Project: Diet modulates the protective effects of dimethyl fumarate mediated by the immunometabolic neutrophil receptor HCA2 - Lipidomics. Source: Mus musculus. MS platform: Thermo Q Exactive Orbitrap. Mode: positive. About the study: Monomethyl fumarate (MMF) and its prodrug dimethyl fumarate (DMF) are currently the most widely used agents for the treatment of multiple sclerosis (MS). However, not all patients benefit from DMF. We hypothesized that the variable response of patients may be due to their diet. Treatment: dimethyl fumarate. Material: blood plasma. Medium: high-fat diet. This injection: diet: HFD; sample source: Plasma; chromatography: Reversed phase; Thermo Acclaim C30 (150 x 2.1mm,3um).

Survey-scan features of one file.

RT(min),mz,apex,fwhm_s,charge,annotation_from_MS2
20.96,893.757,1.6e7,11,1,
20.96,702.618,1.6e7,9,1,
20.96,867.740,1.2e7,14,-,
21.01,714.618,8.0e8,8,1,
21.01,1411.203,1.5e8,8,1,
21.01,719.573,1.3e8,8,1,
21.01,697.592,1.9e7,8,1,
21.01,1604.356,1.2e7,14,1,
21.05,603.534,3.0e8,14,1,
21.05,1735.569,8.6e7,8,-,
21.05,1573.385,4.3e7,11,-,
21.05,1575.393,2.6e7,8,1,
21.05,1578.340,2.4e7,11,1,
21.05,876.892,2.1e7,11,-,
21.05,1786.589,1.1e7,11,1,
21.10,876.802,3.4e9,11,1,TG 52:2; C55H102O6 [M+NH4]+
21.10,902.816,1.5e9,14,1,
21.10,850.786,4.9e8,11,1,
21.10,577.519,4.0e8,11,1,
21.10,928.828,2.2e8,20,1,TG 56:4; C59H106O6 [M+NH4]+
21.10,881.756,2.0e8,14,1,
21.10,907.771,1.2e8,14,1,
21.10,824.770,6.4e7,11,1,
21.10,1740.523,5.8e7,8,1,
21.10,551.503,4.3e7,11,1,C35H67O4+
21.10,1761.584,4.3e7,8,1,
21.10,855.742,3.2e7,11,1,
21.10,1766.538,3.2e7,11,1,
21.10,933.782,1.8e7,22,1,
21.10,1792.550,1.5e7,14,-,
21.10,629.550,1.2e7,11,1,
21.10,859.775,1.1e7,11,1,C55H102O6 [M+H]+
21.14,955.849,2.4e7,18,-,
21.19,1337.188,8.7e7,11,1,
21.23,690.619,2.9e9,13,1,CE 20:4; C47H76O2 [M+NH4]+
21.23,1363.205,2.4e9,13,1,
21.23,369.351,2.2e9,16,1,C27H45+
21.23,673.592,1.0e8,13,1,
21.23,2035.786,8.0e7,10,1,
21.23,1041.936,5.3e7,10,1,
21.23,287.273,1.5e7,16,1,C21H35+
21.23,1346.178,1.3e7,10,1,
21.23,864.800,1.1e7,16,1,
21.28,890.817,2.7e7,16,1,TG 53:2; C56H104O6 [M+NH4]+
21.28,916.831,1.3e7,16,1,C58H110NO6+
21.32,695.573,2.9e8,18,1,
21.32,1368.156,5.4e7,16,1,
21.36,716.633,3.5e8,10,1,
21.36,1389.218,1.9e8,10,1,
21.36,721.588,1.1e8,10,1,
21.40,904.832,3.1e8,10,1,
21.40,878.817,2.2e8,10,1,
21.40,930.848,1.0e8,13,1,
21.40,704.634,7.8e7,10,1,
21.40,852.801,7.1e7,8,1,
21.40,383.367,5.8e7,10,1,
21.40,909.788,4.0e7,10,1,C59H104O6 [M+H]+
21.40,883.772,2.9e7,13,1,C55H104O6 [M+Na]+
21.40,605.550,2.8e7,10,1,
21.40,956.863,2.5e7,10,1,TG 58:4; C61H110O6 [M+NH4]+
21.40,709.589,2.5e7,10,1,
21.40,579.535,1.9e7,10,1,
21.40,935.803,1.3e7,10,1,
21.45,1289.189,3.4e8,11,1,
21.45,1339.202,9.5e7,11,1,
21.45,640.603,3.4e7,8,1,
21.45,1353.216,2.0e7,11,1,
21.45,1296.150,1.3e7,8,1,
21.45,991.919,1.3e7,8,1,
21.49,1263.173,5.4e7,14,1,C86H152NO4+
21.49,1937.771,4.3e7,11,1,
21.49,1368.237,3.8e7,14,1,
21.49,666.560,1.4e7,11,1,
21.49,369.370,1.3e7,14,1,
21.53,1315.205,2.1e9,14,1,C90H156NO4+
21.53,666.619,2.0e9,14,1,CE 18:2; C45H76O2 [M+NH4]+
21.53,1963.787,1.8e8,11,1,
21.53,1017.936,1.4e8,11,1,
21.53,1298.179,3.7e7,14,1,
21.53,649.592,2.5e7,11,1,
21.53,719.652,2.3e7,14,1,
21.53,694.640,1.2e7,11,-,
21.58,671.573,2.0e8,22,1,
21.58,1320.156,8.8e7,16,1,
21.58,1968.734,2.5e7,14,1,
21.63,1329.218,8.7e7,16,1,
21.63,383.367,3.8e7,11,1,
21.63,680.633,3.7e7,20,1,
21.63,1303.206,3.4e7,11,1,
21.63,1334.173,1.2e7,11,1,
21.63,862.822,1.2e7,14,1,C55H108NO5+
21.63,1979.809,1.1e7,8,1,
21.63,1977.801,1.1e7,16,-,
21.68,906.848,4.7e7,11,1,TG 54:1; C57H108O6 [M+NH4]+
21.68,932.864,2.4e7,14,1,
21.68,958.879,1.6e7,14,1,TG 58:3; C61H112O6 [M+NH4]+
21.68,685.589,1.3e7,11,1,
21.72,694.649,3.6e7,8,1,
21.72,1344.233,3.6e7,20,1,
21.72,397.382,3.4e7,11,1,
21.72,880.833,3.3e7,11,1,
21.72,699.604,1.9e7,11,1,
21.72,1348.184,1.1e7,11,1,
21.82,1333.320,2.2e8,9,1,
21.82,1976.884,1.4e8,9,1,
21.82,1984.931,1.1e8,9,1,
21.82,1325.272,5.3e7,9,-,
21.82,1332.315,2.6e7,9,-,
21.82,1339.280,1.9e7,9,-,
21.82,1988.866,1.7e7,9,1,
21.86,369.351,8.9e8,14,1,C27H45+
21.86,1326.278,7.1e8,11,1,
21.86,1319.237,7.0e8,11,1,
21.86,668.634,3.1e8,11,1,CE 18:1; C45H78O2 [M+NH4]+
21.86,675.677,1.6e8,11,1,
21.86,1969.833,9.4e7,11,-,
21.86,1019.952,8.4e7,11,1,
21.86,1331.231,5.6e7,14,1,
21.86,673.589,5.3e7,14,1,
21.86,1324.189,5.2e7,11,1,
21.86,1972.844,4.9e7,11,1,
21.86,1026.995,4.4e7,11,1,
21.86,1309.251,3.3e7,14,1,
21.86,1302.208,2.8e7,11,-,
21.86,1981.822,2.6e7,11,1,
21.86,1974.783,1.6e7,14,1,
21.91,1293.221,4.6e8,11,1,
21.91,1300.263,1.6e8,11,1,
21.91,1943.817,8.2e7,11,1,
21.91,1950.872,4.8e7,11,1,
21.91,1276.193,3.5e7,11,1,
21.91,1924.850,2.6e7,8,-,
21.91,1948.764,1.9e7,14,1,
21.91,890.853,1.4e7,14,1,
21.91,1955.809,1.3e7,14,1,
21.96,1267.205,1.8e8,11,1,
21.96,1917.803,9.1e7,11,1,
21.96,1891.788,6.3e7,8,1,
21.96,642.618,5.0e7,11,1,
21.96,1298.174,4.4e7,11,1,
21.96,1250.178,3.2e7,11,1,
21.96,1926.857,3.1e7,8,1,
21.96,1922.750,2.8e7,11,1,
21.96,1306.221,1.4e7,14,-,
22.00,1272.160,3.0e7,14,1,
22.00,1307.232,2.8e7,12,1,
22.00,1896.738,2.1e7,12,1,
22.00,383.367,1.1e7,12,1,
22.05,1281.221,1.3e7,12,1,
22.28,1323.270,4.4e7,11,1,
22.28,1975.884,1.3e7,8,1,
22.28,1980.835,1.2e7,11,1,
22.34,1328.223,2.5e7,11,1,
